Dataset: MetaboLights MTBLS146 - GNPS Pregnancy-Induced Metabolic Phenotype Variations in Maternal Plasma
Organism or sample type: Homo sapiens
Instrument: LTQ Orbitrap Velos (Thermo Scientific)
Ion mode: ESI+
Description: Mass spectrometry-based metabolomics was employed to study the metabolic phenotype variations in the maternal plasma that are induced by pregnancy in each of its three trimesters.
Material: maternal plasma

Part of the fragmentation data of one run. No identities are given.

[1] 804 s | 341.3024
[117.122, 10],
[123.136, 73],
[127.139, 2],
[131.161, 3],
[135.153, 10],
[137.140, 49],
[139.118, 11],
[141.178, 2],
[149.134, 8],
[151.166, 22],
[159.095, 6],
[163.105, 5],
[165.164, 16],
[167.191, 10],
[173.116, 10],
[181.148, 3],
[185.166, 3],
[187.132, 11],
[191.141, 5],
[195.196, 3],
[201.234, 18],
[207.266, 7],
[209.171, 5],
[215.219, 18],
[223.231, 3],
[229.290, 9],
[243.267, 9],
[249.294, 29],
[265.305, 8],
[267.337, 100],
[277.262, 6],
[295.309, 3],
[297.265, 5],
[298.257, 2],
[309.337, 13],
[336.269, 2]

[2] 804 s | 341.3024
[85.103, 2],
[109.145, 100],
[111.153, 63],
[117.106, 10],
[121.163, 7],
[123.148, 80],
[125.165, 21],
[137.151, 50],
[149.139, 8],
[151.161, 26],
[153.132, 12],
[159.196, 6],
[167.165, 8],
[173.171, 10],
[177.183, 4],
[179.174, 12],
[181.191, 4],
[185.232, 3],
[187.109, 17],
[193.150, 10],
[195.145, 4],
[199.239, 2],
[201.252, 19],
[207.190, 4],
[209.214, 2],
[213.219, 2],
[215.261, 19],
[227.186, 2],
[229.227, 12],
[247.289, 7],
[249.275, 45],
[265.245, 6],
[295.344, 3],
[308.378, 2],
[309.350, 13],
[323.282, 5]

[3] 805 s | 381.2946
[131.129, 10],
[173.054, 8],
[187.229, 10],
[209.160, 12],
[211.230, 17],
[213.190, 9],
[226.251, 8],
[233.196, 10],
[241.279, 44],
[246.777, 23],
[265.275, 7],
[269.225, 37],
[289.359, 9],
[295.334, 21],
[306.976, 38],
[320.274, 18],
[323.273, 17],
[335.403, 47],
[338.301, 10],
[339.231, 22],
[345.698, 35],
[349.417, 100],
[351.107, 30],
[352.432, 29],
[361.832, 15],
[364.346, 17],
[367.711, 19],
[374.979, 7],
[376.079, 8]

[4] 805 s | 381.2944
[136.981, 2],
[141.149, 3],
[159.169, 2],
[171.134, 2],
[178.034, 3],
[183.039, 2],
[185.176, 4],
[189.217, 17],
[191.992, 2],
[198.234, 3],
[210.140, 9],
[211.198, 8],
[233.186, 3],
[253.263, 5],
[264.216, 2],
[265.315, 7],
[267.279, 5],
[269.204, 16],
[283.279, 41],
[293.150, 5],
[295.170, 4],
[295.933, 7],
[297.230, 5],
[305.327, 8],
[309.104, 17],
[318.807, 2],
[321.317, 100],
[335.342, 15],
[336.416, 24],
[337.217, 5],
[338.244, 3],
[345.286, 13],
[347.327, 3],
[349.321, 46],
[377.246, 5]

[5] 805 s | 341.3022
[97.120, 2],
[103.067, 3],
[109.132, 28],
[121.133, 2],
[123.122, 25],
[131.131, 1],
[135.096, 4],
[137.138, 17],
[149.108, 3],
[151.142, 7],
[153.143, 2],
[159.180, 3],
[165.210, 5],
[177.168, 2],
[179.151, 3],
[187.161, 3],
[193.166, 3],
[201.093, 4],
[207.174, 1],
[215.209, 4],
[229.240, 3],
[243.285, 1],
[247.257, 2],
[249.273, 10],
[277.334, 1],
[285.353, 100],
[295.320, 1]

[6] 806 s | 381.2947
[125.092, 5],
[133.122, 10],
[169.182, 25],
[189.151, 8],
[198.968, 7],
[209.182, 11],
[240.251, 8],
[241.179, 5],
[248.261, 5],
[255.223, 6],
[267.288, 7],
[269.202, 21],
[280.305, 9],
[283.348, 57],
[291.093, 6],
[293.186, 18],
[297.284, 9],
[308.314, 7],
[309.259, 8],
[321.281, 100],
[322.212, 6],
[323.365, 15],
[324.321, 6],
[325.367, 13],
[336.338, 28],
[337.151, 12],
[338.802, 13],
[341.100, 11],
[345.399, 48],
[349.371, 74],
[351.111, 5],
[353.354, 6],
[362.205, 11],
[363.345, 63],
[364.337, 13],
[366.417, 5]

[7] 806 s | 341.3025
[95.127, 3],
[103.143, 15],
[107.133, 6],
[117.119, 9],
[121.158, 7],
[123.156, 93],
[125.124, 16],
[129.136, 2],
[131.164, 5],
[135.167, 11],
[137.171, 61],
[145.172, 5],
[149.153, 10],
[151.158, 28],
[153.155, 10],
[159.139, 9],
[163.173, 7],
[165.192, 18],
[167.179, 11],
[169.209, 3],
[173.170, 13],
[179.176, 14],
[181.178, 2],
[185.210, 4],
[187.139, 16],
[193.240, 11],
[195.238, 4],
[201.250, 19],
[205.213, 3],
[215.209, 14],
[243.278, 7],
[265.291, 12],
[267.305, 100],
[295.265, 5],
[299.235, 2],
[323.395, 7]

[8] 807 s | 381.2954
[168.185, 4],
[175.161, 2],
[199.161, 8],
[235.171, 4],
[241.155, 2],
[243.037, 3],
[245.268, 6],
[247.114, 6],
[250.996, 5],
[253.286, 6],
[255.027, 4],
[266.268, 5],
[269.197, 13],
[279.198, 8],
[280.312, 7],
[283.325, 41],
[283.945, 12],
[290.993, 6],
[292.011, 6],
[293.228, 15],
[297.286, 6],
[297.947, 3],
[311.176, 10],
[321.390, 100],
[325.234, 18],
[335.328, 29],
[336.261, 41],
[337.403, 5],
[338.828, 10],
[345.355, 10],
[349.280, 48],
[351.283, 13],
[355.260, 5],
[360.300, 3],
[366.288, 7],
[366.935, 3]

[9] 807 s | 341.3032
[103.142, 3],
[109.125, 25],
[123.158, 22],
[135.121, 3],
[139.092, 3],
[145.169, 1],
[153.157, 2],
[165.177, 4],
[167.191, 1],
[173.102, 3],
[177.200, 2],
[185.146, 1],
[187.111, 4],
[193.197, 3],
[201.193, 5],
[207.178, 1],
[229.259, 3],
[243.262, 2],
[249.306, 9],
[267.323, 28],
[277.338, 2],
[285.348, 100],
[285.985, 3],
[308.329, 1],
[309.352, 3]

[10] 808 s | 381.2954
[163.208, 6],
[189.082, 8],
[199.055, 4],
[210.163, 6],
[239.208, 5],
[241.292, 9],
[249.079, 4],
[261.215, 5],
[280.307, 3],
[281.305, 9],
[282.279, 4],
[283.286, 50],
[285.300, 5],
[295.304, 8],
[299.257, 5],
[300.317, 9],
[301.333, 12],
[310.364, 10],
[318.282, 4],
[321.306, 100],
[322.198, 7],
[323.318, 6],
[327.992, 5],
[335.294, 18],
[336.318, 23],
[338.141, 5],
[345.238, 40],
[349.420, 12],
[350.289, 7],
[351.235, 17],
[352.302, 6],
[353.299, 7],
[363.394, 31],
[364.383, 17],
[365.178, 3],
[366.426, 8]

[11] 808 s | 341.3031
[107.105, 2],
[109.129, 26],
[111.126, 16],
[117.148, 2],
[123.137, 24],
[125.132, 5],
[131.162, 1],
[135.174, 3],
[137.161, 14],
[139.116, 2],
[151.145, 9],
[153.105, 3],
[163.129, 2],
[165.192, 5],
[167.206, 2],
[173.098, 3],
[179.201, 3],
[181.170, 1],
[187.110, 5],
[201.203, 5],
[215.188, 5],
[237.241, 1],
[247.304, 3],
[249.312, 10],
[265.285, 2],
[267.333, 27],
[285.345, 100],
[323.335, 2]

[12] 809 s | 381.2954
[143.110, 3],
[149.171, 7],
[159.112, 7],
[173.167, 6],
[181.186, 4],
[187.161, 3],
[189.227, 11],
[193.092, 2],
[210.173, 4],
[212.995, 13],
[227.289, 21],
[235.104, 4],
[240.202, 3],
[255.292, 3],
[269.206, 12],
[277.186, 4],
[283.341, 69],
[285.116, 2],
[291.288, 5],
[301.327, 15],
[309.227, 2],
[311.292, 7],
[319.342, 3],
[321.367, 100],
[323.314, 13],
[325.347, 9],
[335.387, 39],
[336.334, 17],
[337.134, 5],
[339.398, 4],
[344.369, 3],
[345.357, 26],
[349.319, 54],
[350.734, 15],
[353.433, 2],
[362.361, 2]

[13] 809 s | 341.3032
[99.082, 4],
[103.112, 10],
[107.074, 5],
[111.132, 62],
[113.146, 6],
[117.124, 9],
[123.141, 86],
[125.151, 16],
[129.167, 4],
[131.163, 6],
[137.139, 56],
[145.143, 3],
[149.114, 8],
[151.168, 27],
[153.189, 8],
[159.110, 9],
[173.193, 13],
[177.203, 6],
[179.223, 14],
[187.104, 16],
[191.211, 5],
[193.212, 11],
[195.226, 4],
[201.157, 18],
[207.220, 4],
[209.232, 3],
[215.270, 16],
[229.286, 12],
[243.221, 11],
[247.283, 8],
[257.312, 4],
[267.331, 100],
[271.232, 3],
[277.343, 5],
[295.226, 3],
[299.342, 3]

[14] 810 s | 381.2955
[131.156, 4],
[147.170, 8],
[149.059, 5],
[183.226, 4],
[199.103, 6],
[209.882, 10],
[213.174, 9],
[219.107, 4],
[227.252, 6],
[232.986, 9],
[269.209, 9],
[279.321, 8],
[285.297, 8],
[286.192, 5],
[287.360, 4],
[289.283, 4],
[291.302, 8],
[292.001, 4],
[303.304, 5],
[321.370, 100],
[322.233, 6],
[323.387, 6],
[335.410, 11],
[336.287, 19],
[337.286, 23],
[338.324, 11],
[345.385, 23],
[349.330, 38],
[350.342, 9],
[352.949, 4],
[353.910, 11],
[363.418, 75],
[364.253, 5],
[365.978, 4],
[371.164, 6],
[372.421, 7]

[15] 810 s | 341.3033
[103.113, 3],
[109.131, 24],
[111.149, 17],
[121.115, 2],
[123.139, 19],
[125.136, 5],
[139.089, 2],
[149.102, 2],
[151.180, 6],
[153.191, 2],
[163.154, 2],
[165.167, 5],
[173.165, 3],
[179.193, 4],
[181.186, 1],
[187.138, 5],
[191.201, 1],
[193.237, 4],
[201.232, 3],
[215.276, 5],
[229.227, 3],
[247.307, 3],
[249.314, 10],
[267.330, 25],
[277.227, 2],
[285.353, 100],
[309.303, 4],
[323.335, 2]

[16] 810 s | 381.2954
[135.171, 7],
[175.089, 4],
[177.143, 6],
[185.007, 6],
[189.203, 15],
[192.178, 6],
[201.159, 4],
[241.243, 4],
[255.059, 4],
[265.324, 5],
[266.151, 7],
[269.207, 23],
[270.116, 6],
[281.288, 11],
[283.335, 100],
[285.185, 4],
[291.362, 24],
[299.360, 6],
[301.308, 3],
[303.356, 6],
[307.363, 14],
[320.117, 6],
[325.308, 10],
[334.266, 5],
[335.356, 34],
[336.297, 24],
[337.308, 11],
[338.261, 4],
[339.390, 7],
[349.260, 55],
[353.439, 8],
[363.415, 87],
[364.239, 8],
[365.340, 18],
[378.143, 3]

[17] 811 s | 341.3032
[103.129, 13],
[109.129, 98],
[111.126, 61],
[113.111, 4],
[117.111, 6],
[121.158, 8],
[123.131, 85],
[131.072, 4],
[137.141, 59],
[139.100, 7],
[149.147, 10],
[151.150, 29],
[153.176, 9],
[159.162, 8],
[165.157, 15],
[173.197, 13],
[177.225, 8],
[187.195, 16],
[193.176, 12],
[199.132, 4],
[201.145, 20],
[215.200, 18],
[223.269, 3],
[225.247, 4],
[229.286, 16],
[243.198, 10],
[249.316, 42],
[257.220, 3],
[267.327, 100],
[277.341, 5],
[281.240, 3],
[295.318, 3],
[297.262, 4],
[299.228, 3],
[309.311, 20],
[323.403, 6]

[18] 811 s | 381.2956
[147.135, 3],
[165.201, 3],
[172.110, 7],
[173.158, 3],
[175.202, 6],
[183.036, 3],
[184.118, 2],
[209.989, 10],
[211.102, 5],
[212.105, 3],
[236.952, 4],
[265.176, 3],
[269.293, 5],
[270.297, 4],
[279.320, 3],
[283.349, 55],
[291.827, 7],
[293.123, 4],
[305.377, 15],
[321.395, 100],
[322.300, 4],
[323.372, 5],
[324.334, 5],
[325.311, 9],
[335.221, 40],
[342.720, 4],
[345.380, 29],
[348.353, 3],
[349.365, 25],
[351.108, 4],
[353.372, 11],
[363.429, 36],
[364.356, 3],
[366.337, 3],
[372.326, 8]

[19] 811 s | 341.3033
[103.084, 13],
[107.133, 4],
[111.153, 60],
[121.164, 6],
[123.150, 91],
[125.113, 17],
[131.154, 5],
[135.158, 10],
[137.161, 53],
[139.074, 10],
[145.175, 6],
[151.172, 31],
[159.193, 5],
[163.211, 5],
[165.175, 20],
[167.153, 9],
[173.218, 14],
[177.206, 6],
[179.164, 12],
[181.194, 4],
[185.107, 3],
[187.242, 18],
[191.179, 4],
[193.187, 12],
[201.215, 15],
[223.243, 3],
[229.241, 14],
[241.225, 3],
[243.299, 6],
[257.209, 3],
[267.335, 100],
[277.291, 8],
[295.159, 4],
[308.287, 4],
[309.319, 21],
[324.302, 3]

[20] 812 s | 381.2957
[165.117, 6],
[167.118, 6],
[179.183, 3],
[185.184, 4],
[188.109, 4],
[201.123, 6],
[210.128, 14],
[218.026, 5],
[241.285, 7],
[251.236, 3],
[255.261, 18],
[257.231, 6],
[285.052, 5],
[292.112, 3],
[293.090, 4],
[299.298, 12],
[309.158, 3],
[310.265, 9],
[320.183, 3],
[321.356, 100],
[322.253, 6],
[323.345, 19],
[325.255, 21],
[334.299, 3],
[335.396, 32],
[336.408, 29],
[337.143, 17],
[345.402, 28],
[349.329, 40],
[350.344, 10],
[353.389, 5],
[362.392, 12],
[365.412, 8],
[379.427, 3]

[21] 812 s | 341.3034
[103.085, 3],
[107.099, 1],
[109.117, 30],
[117.152, 3],
[121.085, 3],
[123.134, 24],
[131.076, 1],
[137.132, 17],
[139.115, 3],
[151.144, 7],
[159.188, 2],
[163.177, 3],
[165.190, 4],
[167.183, 3],
[173.137, 2],
[179.146, 4],
[181.167, 1],
[187.121, 4],
[191.155, 1],
[193.131, 3],
[201.185, 5],
[205.186, 1],
[207.165, 2],
[209.181, 1],
[215.171, 5],
[229.219, 4],
[243.207, 3],
[247.290, 2],
[265.294, 2],
[267.326, 26],
[277.271, 2],
[285.322, 100],
[308.292, 1],
[309.349, 5],
[323.297, 3],
[337.283, 1]

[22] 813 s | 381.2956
[140.079, 3],
[184.080, 3],
[189.180, 22],
[195.235, 5],
[201.151, 8],
[210.133, 10],
[213.182, 3],
[244.200, 3],
[250.255, 3],
[255.273, 7],
[278.129, 3],
[279.324, 15],
[285.326, 4],
[299.131, 6],
[305.325, 14],
[306.173, 8],
[307.273, 21],
[311.242, 18],
[313.326, 3],
[321.349, 100],
[325.241, 5],
[328.683, 3],
[335.348, 40],
[336.395, 26],
[337.329, 17],
[339.397, 12],
[345.414, 14],
[348.215, 3],
[349.351, 50],
[350.221, 6],
[351.277, 4],
[352.347, 5],
[360.653, 3],
[364.286, 14],
[365.146, 11],
[367.345, 3]

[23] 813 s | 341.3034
[97.134, 2],
[103.106, 3],
[111.138, 16],
[117.087, 2],
[121.133, 3],
[123.110, 22],
[125.125, 5],
[131.113, 2],
[137.141, 15],
[139.140, 2],
[145.089, 1],
[151.152, 8],
[153.180, 3],
[159.141, 1],
[163.212, 3],
[165.146, 5],
[167.128, 2],
[173.089, 5],
[177.160, 1],
[179.160, 4],
[187.130, 5],
[191.079, 1],
[193.229, 2],
[201.219, 4],
[207.205, 2],
[209.227, 1],
[215.266, 5],
[229.222, 3],
[247.311, 3],
[249.308, 9],
[267.322, 25],
[277.322, 2],
[285.348, 100],
[309.303, 6],
[323.361, 4]

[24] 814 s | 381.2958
[149.190, 13],
[157.172, 4],
[161.186, 7],
[171.207, 4],
[185.123, 6],
[187.216, 4],
[209.071, 5],
[210.105, 3],
[217.822, 7],
[227.225, 5],
[236.262, 3],
[255.288, 3],
[269.260, 16],
[273.165, 5],
[280.322, 5],
[285.933, 5],
[291.238, 9],
[297.315, 7],
[301.363, 10],
[305.364, 7],
[321.337, 100],
[323.301, 8],
[325.310, 4],
[335.324, 18],
[336.392, 15],
[337.245, 11],
[338.316, 5],
[339.271, 4],
[345.326, 34],
[349.296, 29],
[351.302, 3],
[352.431, 5],
[353.322, 7],
[363.311, 73],
[364.315, 9],
[372.375, 13]

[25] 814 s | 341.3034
[103.141, 11],
[109.123, 100],
[111.151, 57],
[113.134, 6],
[121.140, 8],
[123.141, 81],
[125.154, 22],
[127.166, 4],
[135.135, 11],
[137.138, 53],
[139.108, 9],
[145.134, 7],
[149.126, 8],
[151.144, 28],
[153.158, 8],
[159.195, 4],
[163.207, 9],
[167.097, 9],
[173.171, 12],
[177.203, 7],
[187.168, 18],
[191.231, 5],
[193.212, 11],
[201.094, 18],
[207.194, 5],
[209.268, 4],
[215.262, 20],
[229.262, 15],
[243.264, 9],
[247.305, 5],
[249.265, 33],
[265.317, 9],
[267.316, 95],
[295.336, 4],
[308.783, 7],
[323.255, 15]

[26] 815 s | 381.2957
[149.178, 4],
[157.170, 5],
[161.196, 10],
[175.219, 4],
[187.166, 6],
[189.213, 25],
[199.127, 7],
[210.163, 15],
[215.229, 6],
[223.116, 4],
[227.270, 8],
[241.272, 10],
[269.195, 25],
[270.097, 4],
[281.247, 4],
[291.340, 4],
[293.245, 5],
[297.345, 7],
[309.345, 9],
[322.728, 8],
[323.364, 22],
[324.327, 5],
[325.240, 13],
[331.366, 11],
[335.344, 23],
[336.389, 19],
[337.257, 8],
[338.393, 12],
[339.299, 10],
[343.373, 4],
[349.314, 28],
[351.285, 4],
[355.109, 4],
[362.362, 5],
[363.405, 100],
[379.329, 5]

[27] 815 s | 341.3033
[125.141, 32],
[137.165, 100],
[151.181, 49],
[153.154, 17],
[159.172, 12],
[167.168, 14],
[177.185, 12],
[179.198, 19],
[181.196, 8],
[187.172, 28],
[193.195, 23],
[195.248, 8],
[215.255, 29],
[227.250, 5],
[229.250, 24],
[243.243, 15],
[247.312, 14],
[249.310, 77],
[271.283, 5],
[286.107, 10],
[291.358, 8],
[295.234, 10],
[298.268, 6],
[308.324, 9],
[309.355, 52],
[323.362, 19],
[324.235, 5],
[337.287, 6]

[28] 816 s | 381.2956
[161.182, 4],
[171.114, 6],
[175.214, 8],
[183.071, 5],
[189.239, 6],
[210.041, 13],
[233.198, 4],
[241.246, 15],
[255.306, 10],
[269.299, 8],
[280.306, 5],
[281.207, 3],
[289.243, 8],
[291.188, 3],
[293.125, 6],
[295.027, 3],
[297.332, 16],
[299.230, 5],
[305.245, 5],
[319.208, 4],
[321.329, 100],
[322.202, 3],
[324.232, 4],
[325.332, 9],
[335.303, 21],
[336.281, 10],
[337.386, 8],
[345.270, 29],
[349.262, 32],
[350.241, 5],
[351.011, 4],
[352.430, 4],
[354.652, 4],
[362.299, 7],
[363.404, 59],
[372.340, 9]

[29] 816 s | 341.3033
[97.114, 2],
[103.133, 3],
[107.109, 1],
[111.151, 15],
[117.128, 2],
[123.128, 21],
[125.131, 4],
[127.090, 1],
[131.090, 2],
[135.178, 2],
[137.142, 13],
[145.171, 1],
[149.189, 2],
[151.166, 7],
[153.184, 2],
[159.135, 2],
[165.148, 5],
[167.136, 2],
[173.092, 4],
[177.210, 2],
[179.157, 2],
[187.141, 5],
[191.154, 1],
[195.213, 2],
[201.245, 5],
[207.236, 1],
[215.175, 5],
[227.154, 1],
[229.241, 4],
[267.334, 23],
[277.301, 3],
[285.330, 100],
[295.355, 2],
[309.351, 6],
[323.324, 3],
[337.241, 1]

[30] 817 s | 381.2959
[119.150, 4],
[173.108, 4],
[187.214, 4],
[189.219, 16],
[210.200, 5],
[211.228, 8],
[213.037, 5],
[225.238, 7],
[239.301, 6],
[241.298, 9],
[255.323, 12],
[269.141, 9],
[283.349, 56],
[293.248, 4],
[297.345, 12],
[305.337, 9],
[307.319, 6],
[319.064, 6],
[321.364, 100],
[324.707, 4],
[325.377, 11],
[335.364, 33],
[336.272, 19],
[337.274, 14],
[338.414, 6],
[339.404, 8],
[343.292, 4],
[345.308, 29],
[349.286, 29],
[350.238, 6],
[351.127, 6],
[353.357, 6],
[361.376, 9],
[362.301, 5],
[364.319, 6],
[365.269, 9]

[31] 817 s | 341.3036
[103.068, 3],
[109.134, 28],
[111.127, 16],
[121.148, 3],
[123.124, 23],
[125.137, 5],
[131.161, 2],
[135.154, 2],
[137.126, 13],
[139.137, 3],
[149.134, 3],
[151.156, 8],
[153.137, 3],
[159.130, 2],
[163.153, 2],
[165.128, 4],
[167.150, 2],
[173.077, 4],
[177.202, 2],
[179.165, 3],
[187.110, 5],
[193.157, 3],
[201.248, 5],
[215.221, 4],
[229.197, 4],
[243.292, 3],
[247.257, 2],
[249.258, 11],
[253.988, 2],
[265.331, 2],
[267.301, 29],
[285.324, 100],
[285.932, 3],
[295.243, 2],
[309.291, 7],
[323.337, 4]

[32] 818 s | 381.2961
[145.092, 11],
[149.152, 9],
[159.093, 7],
[175.090, 9],
[189.188, 8],
[227.192, 7],
[237.079, 13],
[239.206, 6],
[253.279, 7],
[255.307, 23],
[261.236, 6],
[265.300, 6],
[269.130, 27],
[291.107, 10],
[292.939, 9],
[297.362, 8],
[301.363, 9],
[307.384, 10],
[309.307, 6],
[317.352, 9],
[321.298, 100],
[323.217, 7],
[324.276, 13],
[325.270, 18],
[330.401, 8],
[335.332, 46],
[336.309, 12],
[345.362, 37],
[348.374, 14],
[349.309, 39],
[350.274, 18],
[351.295, 14],
[352.237, 8],
[363.353, 97],
[365.404, 6],
[377.272, 6]

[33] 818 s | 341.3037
[103.078, 3],
[109.102, 26],
[121.110, 2],
[123.107, 26],
[125.163, 5],
[135.102, 2],
[137.135, 14],
[145.119, 1],
[151.167, 7],
[153.184, 3],
[159.142, 1],
[163.194, 2],
[165.172, 5],
[173.137, 3],
[179.161, 4],
[187.092, 5],
[193.179, 3],
[195.216, 1],
[201.184, 5],
[207.137, 2],
[209.231, 1],
[215.175, 4],
[229.223, 3],
[243.265, 3],
[247.276, 2],
[249.293, 10],
[265.321, 2],
[267.294, 26],
[277.293, 3],
[285.356, 100],
[291.328, 1],
[295.323, 2],
[298.093, 1],
[308.254, 2],
[309.317, 6],
[323.291, 3]

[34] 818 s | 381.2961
[145.111, 4],
[171.213, 4],
[185.222, 4],
[199.123, 8],
[209.045, 8],
[210.112, 12],
[225.169, 3],
[237.188, 4],
[251.225, 4],
[253.122, 4],
[269.236, 25],
[285.716, 3],
[291.201, 5],
[308.297, 8],
[311.317, 4],
[318.747, 4],
[321.300, 100],
[321.987, 6],
[325.339, 12],
[336.363, 16],
[337.265, 10],
[338.241, 3],
[339.364, 8],
[344.266, 4],
[345.313, 41],
[348.387, 4],
[349.317, 48],
[350.274, 9],
[351.186, 6],
[353.279, 7],
[358.415, 7],
[362.249, 4],
[363.422, 85],
[364.413, 7],
[372.434, 4]

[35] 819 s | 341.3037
[103.113, 10],
[109.130, 100],
[117.097, 7],
[121.098, 6],
[123.147, 80],
[125.131, 17],
[137.153, 54],
[145.156, 5],
[149.140, 11],
[151.137, 28],
[153.193, 7],
[159.137, 9],
[163.156, 7],
[165.170, 18],
[167.160, 6],
[173.122, 12],
[179.206, 11],
[181.133, 5],
[187.106, 18],
[191.244, 5],
[193.232, 10],
[195.212, 3],
[201.149, 19],
[215.097, 18],
[227.279, 3],
[229.271, 13],
[243.251, 7],
[249.311, 40],
[265.314, 9],
[267.982, 3],
[277.309, 8],
[295.271, 5],
[298.235, 6],
[308.381, 5],
[309.381, 31],
[323.351, 10]

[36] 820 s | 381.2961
[139.085, 3],
[185.152, 5],
[189.218, 8],
[204.918, 3],
[210.106, 10],
[241.190, 4],
[267.272, 3],
[269.242, 16],
[279.333, 5],
[280.177, 3],
[283.351, 71],
[285.308, 7],
[293.273, 4],
[296.366, 3],
[299.304, 4],
[305.381, 8],
[307.116, 3],
[321.292, 100],
[322.322, 3],
[323.392, 4],
[324.301, 4],
[325.296, 20],
[335.261, 37],
[336.312, 20],
[337.307, 5],
[345.399, 44],
[349.427, 37],
[351.347, 8],
[353.292, 4],
[361.441, 5],
[362.398, 6],
[363.411, 59],
[365.390, 9],
[371.954, 4]

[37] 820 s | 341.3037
[109.128, 28],
[111.151, 17],
[123.127, 21],
[125.138, 5],
[135.097, 3],
[137.139, 14],
[139.091, 3],
[145.127, 1],
[149.157, 2],
[151.154, 6],
[153.118, 2],
[159.172, 2],
[165.157, 4],
[167.179, 3],
[173.101, 4],
[177.151, 2],
[179.155, 3],
[181.136, 1],
[187.126, 6],
[191.230, 1],
[193.206, 3],
[201.130, 5],
[215.183, 5],
[229.226, 3],
[243.229, 2],
[265.276, 2],
[267.320, 26],
[277.239, 3],
[285.350, 100],
[285.987, 4],
[295.281, 1],
[298.192, 1],
[299.180, 2],
[308.164, 1],
[309.284, 8],
[323.349, 4]

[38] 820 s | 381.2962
[119.150, 3],
[149.149, 3],
[177.182, 9],
[181.222, 5],
[184.124, 4],
[187.140, 4],
[189.208, 11],
[199.228, 4],
[208.941, 3],
[210.072, 6],
[211.045, 4],
[225.226, 4],
[227.151, 4],
[255.309, 7],
[269.251, 15],
[279.213, 5],
[297.341, 6],
[301.298, 5],
[305.296, 16],
[307.367, 7],
[311.345, 5],
[321.266, 100],
[322.183, 4],
[325.245, 12],
[335.227, 28],
[336.291, 11],
[337.177, 4],
[339.292, 16],
[345.294, 50],
[348.660, 7],
[349.265, 20],
[351.168, 4],
[352.861, 5],
[363.392, 77],
[364.158, 7],
[372.391, 5]

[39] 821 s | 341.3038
[121.164, 17],
[131.080, 11],
[137.176, 100],
[145.135, 12],
[149.179, 17],
[151.185, 57],
[153.172, 19],
[159.167, 16],
[163.164, 14],
[165.215, 31],
[167.146, 18],
[173.138, 30],
[177.210, 11],
[181.235, 8],
[185.226, 6],
[187.165, 51],
[193.222, 26],
[195.148, 8],
[201.160, 32],
[207.243, 10],
[215.275, 32],
[229.228, 28],
[254.164, 7],
[265.321, 13],
[277.311, 24],
[285.981, 30],
[295.300, 10],
[297.277, 6],
[298.216, 11],
[299.324, 7],
[308.385, 13],
[309.321, 49],
[313.385, 7],
[323.397, 31],
[337.364, 7]

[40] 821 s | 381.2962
[143.159, 5],
[171.211, 4],
[181.134, 3],
[189.180, 17],
[199.220, 6],
[210.179, 8],
[213.266, 5],
[227.254, 6],
[237.287, 5],
[251.313, 5],
[255.278, 7],
[267.972, 4],
[269.177, 4],
[280.255, 5],
[285.300, 7],
[291.255, 4],
[293.188, 10],
[305.339, 12],
[311.306, 7],
[312.085, 4],
[317.381, 4],
[319.112, 4],
[321.295, 100],
[322.148, 6],
[323.370, 6],
[325.234, 10],
[335.393, 24],
[336.356, 16],
[337.311, 10],
[339.354, 7],
[349.312, 29],
[351.247, 9],
[352.676, 7],
[362.299, 8],
[363.447, 81],
[372.047, 7]
